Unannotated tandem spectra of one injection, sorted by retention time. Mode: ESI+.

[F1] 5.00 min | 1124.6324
342.1814, 102 | 344.1818, 98 | 454.2311, 63 | 455.2598, 117 | 472.2400, 93 | 472.2800, 50 | 486.2695, 41 | 583.3221, 363 | 584.3257, 150 | 585.3276, 37 | 653.4048, 94 | 654.4092, 41 | 682.3962, 52 | 683.3965, 32 | 781.4605, 584 | 782.4659, 256 | 783.4611, 45 | 909.4664, 37 | 926.4989, 999 | 927.5009, 471 | 928.5031, 153 | 1124.6359, 940

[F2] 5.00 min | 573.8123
120.0830, 263 | 171.1474, 999 | 195.1153, 245 | 199.1059, 420 | 199.1412, 386 | 217.1333, 354 | 227.1029, 732 | 229.1145, 285 | 245.1271, 292 | 292.1693, 161 | 342.1819, 430 | 344.1776, 526 | 426.2115, 209 | 426.7012, 168 | 427.2736, 236 | 455.2635, 493 | 456.2653, 193 | 472.2918, 187 | 474.7437, 837 | 475.2408, 355 | 486.2685, 162 | 555.3168, 165

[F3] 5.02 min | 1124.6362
342.1828, 101 | 344.1866, 102 | 454.2308, 44 | 455.2649, 132 | 456.2727, 48 | 472.2429, 135 | 486.2620, 40 | 554.3347, 37 | 555.3243, 40 | 583.3226, 466 | 584.3265, 165 | 653.4053, 80 | 654.4071, 42 | 682.3923, 63 | 753.4633, 34 | 781.4601, 538 | 782.4595, 232 | 783.4749, 55 | 926.4985, 999 | 927.5054, 436 | 928.4927, 115 | 1124.6348, 772

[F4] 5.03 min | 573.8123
120.0763, 323 | 126.0536, 326 | 171.1490, 999 | 195.1064, 249 | 199.1077, 598 | 199.1431, 234 | 217.1280, 250 | 227.1009, 477 | 245.1296, 377 | 326.1711, 300 | 342.1917, 389 | 344.1815, 548 | 425.2079, 245 | 426.2068, 559 | 427.2782, 265 | 455.2620, 614 | 472.2853, 270 | 474.7377, 855 | 475.2466, 479 | 475.7691, 257 | 555.3222, 253 | 572.0313, 249

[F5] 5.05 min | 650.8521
133.0598, 117 | 136.0687, 62 | 155.0845, 151 | 173.1308, 286 | 183.1541, 121 | 201.1232, 228 | 213.0877, 154 | 217.1372, 83 | 229.1575, 68 | 230.1143, 999 | 231.1153, 134 | 240.1682, 68 | 245.1013, 65 | 245.1343, 128 | 252.1347, 153 | 300.1940, 276 | 337.2285, 181 | 365.2219, 254 | 399.1955, 70 | 497.2527, 66 | 594.3300, 116 | 609.3464, 123

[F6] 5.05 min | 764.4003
147.0762, 165 | 183.1428, 85 | 217.1267, 82 | 218.1343, 116 | 227.0990, 91 | 229.1494, 88 | 230.1128, 156 | 235.1396, 123 | 244.1300, 999 | 245.1236, 162 | 263.1344, 114 | 284.1319, 86 | 309.1425, 76 | 337.2217, 97 | 365.2134, 196 | 514.2903, 156 | 528.2429, 77 | 555.2390, 79 | 609.3304, 110 | 646.3223, 76 | 757.3215, 102 | 764.4077, 118

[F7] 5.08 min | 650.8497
155.0784, 141 | 173.1315, 441 | 183.1460, 108 | 201.1228, 342 | 202.1242, 84 | 213.0882, 283 | 215.1348, 84 | 217.1297, 88 | 218.1278, 80 | 229.1505, 177 | 230.1149, 999 | 231.1180, 108 | 244.1292, 165 | 245.1239, 88 | 246.1285, 109 | 300.1984, 146 | 337.2231, 389 | 338.2284, 117 | 365.2197, 132 | 463.2576, 82 | 594.3184, 97 | 610.3360, 81

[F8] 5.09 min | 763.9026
147.0805, 87 | 183.1485, 171 | 217.1320, 167 | 227.1001, 112 | 228.1249, 116 | 229.1472, 104 | 230.1070, 97 | 244.1307, 999 | 245.1229, 183 | 263.1398, 81 | 282.1251, 82 | 302.1421, 75 | 331.1853, 76 | 337.2123, 125 | 340.1866, 79 | 365.2164, 129 | 445.0541, 76 | 457.2357, 108 | 527.2498, 81 | 592.2906, 96 | 650.7797, 87 | 711.2961, 86

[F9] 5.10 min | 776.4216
169.1390, 67 | 197.1301, 103 | 230.1144, 250 | 245.1136, 999 | 246.1229, 164 | 296.1963, 141 | 331.1667, 155 | 342.1740, 124 | 355.1679, 91 | 395.2638, 148 | 397.2534, 83 | 428.2028, 143 | 430.2291, 81 | 455.2568, 84 | 455.2890, 100 | 583.3207, 327 | 584.3290, 106 | 608.3176, 80 | 626.3577, 107 | 708.4083, 70 | 725.4240, 148 | 726.4265, 78

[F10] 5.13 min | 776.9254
148.0609, 57 | 169.1354, 79 | 197.1259, 101 | 229.1500, 64 | 230.1142, 175 | 245.1137, 999 | 246.1151, 132 | 296.1979, 154 | 331.1650, 93 | 342.1807, 82 | 355.1566, 75 | 395.2637, 91 | 397.2477, 90 | 428.2156, 70 | 455.2661, 144 | 496.3313, 58 | 583.3254, 383 | 584.3288, 72 | 707.4109, 85 | 708.4081, 64 | 725.4222, 176 | 726.4322, 85

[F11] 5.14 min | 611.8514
116.0722, 75 | 136.0792, 77 | 171.1467, 91 | 181.1072, 98 | 197.1297, 330 | 199.1092, 124 | 209.0867, 88 | 212.1021, 82 | 217.1329, 110 | 229.1533, 89 | 245.1143, 999 | 246.1117, 85 | 296.1965, 182 | 297.2051, 95 | 314.1865, 145 | 342.1857, 194 | 343.1925, 92 | 395.2704, 101 | 455.2647, 220 | 492.3180, 83 | 583.3224, 200 | 584.3170, 133

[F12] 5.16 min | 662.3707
148.0574, 62 | 171.1162, 52 | 181.1004, 57 | 185.0941, 48 | 199.1023, 46 | 217.1355, 46 | 227.1018, 61 | 230.1120, 47 | 245.1134, 999 | 246.1203, 91 | 296.1926, 116 | 298.1782, 141 | 342.1798, 103 | 355.1571, 54 | 358.2206, 49 | 397.2490, 224 | 455.2661, 103 | 468.3301, 45 | 496.3108, 114 | 497.3138, 61 | 583.3135, 228 | 622.0279, 53

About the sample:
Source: Staphylococcus aureus
Acquired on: impact
This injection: medium: RPMI + 10% LB; method: positive polarity, MS2; time: 3.75 h; strain: D712
Title: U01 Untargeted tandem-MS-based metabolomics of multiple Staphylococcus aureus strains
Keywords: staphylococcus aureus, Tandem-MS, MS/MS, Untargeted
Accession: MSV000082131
